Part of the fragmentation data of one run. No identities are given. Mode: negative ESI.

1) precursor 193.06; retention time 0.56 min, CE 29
- +++, 30-100%: 110.87, 111.84, 173.73
- ++, 5-30%: 112.75, 174.79

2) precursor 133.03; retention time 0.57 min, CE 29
- +++, 30-100%: 132.81
- ++, 5-30%: 114.85
- +, 0-5%: 86.88

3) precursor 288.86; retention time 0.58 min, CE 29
- +++, 30-100%: 191.04

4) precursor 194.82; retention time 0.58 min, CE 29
- +++, 30-100%: 96.84

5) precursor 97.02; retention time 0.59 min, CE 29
- +++, 30-100%: 96.67
- +, 0-5%: 58.93, 61.06, 78.90

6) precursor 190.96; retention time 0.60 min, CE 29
- +++, 30-100%: 110.73, 172.98

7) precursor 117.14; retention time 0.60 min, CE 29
- +++, 30-100%: 72.80, 98.96

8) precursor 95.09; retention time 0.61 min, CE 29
- +++, 30-100%: 94.75
- ++, 5-30%: 58.78, 63.73, 85.84
- +, 0-5%: 83.67, 86.79

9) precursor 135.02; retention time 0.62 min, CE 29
- +++, 30-100%: 134.91
- ++, 5-30%: 116.84
- +, 0-5%: 74.87, 88.86, 90.88, 115.85

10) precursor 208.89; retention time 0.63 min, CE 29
- +++, 30-100%: 134.96, 190.94
- ++, 5-30%: 108.82, 131.98, 164.71
- +, 0-5%: 132.87, 145.96, 172.99

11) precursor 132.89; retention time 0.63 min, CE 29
- +++, 30-100%: 132.82
- ++, 5-30%: 114.18, 114.83
- +, 0-5%: 87.81

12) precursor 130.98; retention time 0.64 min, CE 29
- +++, 30-100%: 112.83, 130.88
- +, 0-5%: 113.78

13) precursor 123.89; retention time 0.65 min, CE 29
- +++, 30-100%: 61.68, 79.80, 123.74
- ++, 5-30%: 79.16

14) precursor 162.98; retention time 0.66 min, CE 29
- +++, 30-100%: 61.61, 117.66
- ++, 5-30%: 118.82, 162.74

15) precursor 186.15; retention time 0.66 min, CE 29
- +++, 30-100%: 123.95, 146.88, 147.93, 167.00, 167.98
- ++, 5-30%: 88.83, 89.96, 90.90, 91.88, 92.94, 115.92, 116.92, 121.98, 123.08, 125.05, 134.94, 135.92, 145.92, 148.99, 154.98, 165.98
- +, 0-5%: 72.79, 87.89, 93.93, 102.93, 103.97, 109.65, 110.54, 111.72, 114.81, 117.94, 127.94, 133.82, 153.98, 156.03, 168.95

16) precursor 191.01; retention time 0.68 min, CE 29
- +++, 30-100%: 128.85
- ++, 5-30%: 110.91, 146.83, 172.92
- +, 0-5%: 84.84, 127.01

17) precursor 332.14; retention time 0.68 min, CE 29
- +++, 30-100%: 144.92
- +, 0-5%: 126.83

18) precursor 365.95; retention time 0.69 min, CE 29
- +++, 30-100%: 178.86
- ++, 5-30%: 185.01, 185.96, 276.02
- +, 0-5%: 112.81, 118.88, 142.91, 160.93, 179.95, 203.96, 277.02, 305.78, 347.11, 348.13

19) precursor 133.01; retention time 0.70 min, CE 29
- +++, 30-100%: 132.87
- ++, 5-30%: 114.84
- +, 0-5%: 86.91, 87.90, 113.97

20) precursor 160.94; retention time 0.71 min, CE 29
- +++, 30-100%: 116.71
- ++, 5-30%: 112.96, 130.80
- +, 0-5%: 88.79, 100.87, 132.65, 142.90

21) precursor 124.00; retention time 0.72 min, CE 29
- +++, 30-100%: 61.66, 79.62
- ++, 5-30%: 104.73, 123.88
- +, 0-5%: 78.46, 91.71, 92.83, 103.77, 105.83

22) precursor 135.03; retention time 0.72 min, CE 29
- +++, 30-100%: 134.85
- ++, 5-30%: 88.81, 90.75, 115.89, 116.95
- +, 0-5%: 74.84

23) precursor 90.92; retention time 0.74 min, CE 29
- +++, 30-100%: 90.87
- +, 0-5%: 70.84, 88.85

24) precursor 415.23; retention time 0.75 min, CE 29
- +++, 30-100%: 142.98, 178.86, 235.06, 253.00, 287.13, 305.16
- ++, 5-30%: 124.89, 130.82, 160.84, 184.87, 221.02, 263.01, 280.73, 306.09, 323.03, 340.97, 397.18
- +, 0-5%: 148.92, 162.12, 166.91, 180.00, 202.93, 233.06, 236.11, 245.16, 254.07, 264.13, 300.03, 396.05

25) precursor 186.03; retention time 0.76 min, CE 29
- +++, 30-100%: 166.93, 167.86
- ++, 5-30%: 90.88, 91.87, 92.85, 100.79, 115.91, 116.96, 121.76, 123.15, 123.89, 124.91, 134.74, 140.94, 146.00, 146.96, 147.94, 149.14, 165.85, 168.78
- +, 0-5%: 88.87, 90.01, 120.67, 133.97, 135.90, 141.94, 153.89, 154.79, 155.92, 165.13, 185.94

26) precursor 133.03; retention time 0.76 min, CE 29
- +++, 30-100%: 132.81
- ++, 5-30%: 114.92
- +, 0-5%: 88.83, 113.97

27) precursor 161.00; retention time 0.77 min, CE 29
- +++, 30-100%: 116.69
- ++, 5-30%: 129.74, 160.73
- +, 0-5%: 117.78, 130.89, 141.86

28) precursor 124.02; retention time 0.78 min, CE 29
- +++, 30-100%: 61.77, 79.78
- ++, 5-30%: 79.16, 123.87
- +, 0-5%: 103.81, 104.88

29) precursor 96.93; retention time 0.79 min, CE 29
- +++, 30-100%: 96.76
- +, 0-5%: 52.73

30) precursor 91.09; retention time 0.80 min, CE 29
- +++, 30-100%: 88.93

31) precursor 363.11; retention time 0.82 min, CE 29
- +++, 30-100%: 242.97, 302.79
- ++, 5-30%: 272.90, 302.01
- +, 0-5%: 346.13

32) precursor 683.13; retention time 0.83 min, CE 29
- +++, 30-100%: 341.01

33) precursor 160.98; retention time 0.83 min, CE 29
- +++, 30-100%: 116.76
- +, 0-5%: 100.87, 112.84, 130.95, 132.88

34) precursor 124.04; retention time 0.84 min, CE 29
- +++, 30-100%: 61.74, 79.68
- ++, 5-30%: 79.04, 104.85, 123.92
- +, 0-5%: 91.85, 103.81, 105.86

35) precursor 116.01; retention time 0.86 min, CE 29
- +++, 30-100%: 115.81
- +, 0-5%: 96.90

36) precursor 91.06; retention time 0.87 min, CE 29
- +++, 30-100%: 90.77
- +, 0-5%: 58.93, 60.96, 72.89

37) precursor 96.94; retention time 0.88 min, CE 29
- +++, 30-100%: 96.75
- +, 0-5%: 52.73

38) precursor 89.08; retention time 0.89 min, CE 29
- +++, 30-100%: 88.77
- +, 0-5%: 70.69

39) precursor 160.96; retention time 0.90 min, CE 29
- +++, 30-100%: 116.76
- ++, 5-30%: 130.79, 132.79
- +, 0-5%: 72.76, 88.70, 100.88, 112.90, 142.99, 160.94

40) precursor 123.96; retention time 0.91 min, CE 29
- +++, 30-100%: 61.73, 79.26, 79.90
- ++, 5-30%: 104.86, 123.90
- +, 0-5%: 103.83

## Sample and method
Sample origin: Nicotiana tabacum
This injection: material: leaf; method: LC-MS negative ion mode, Thermo LTQ; strain: White Burley
Project: M-CMV infected Nicotiana tabacum
Accession: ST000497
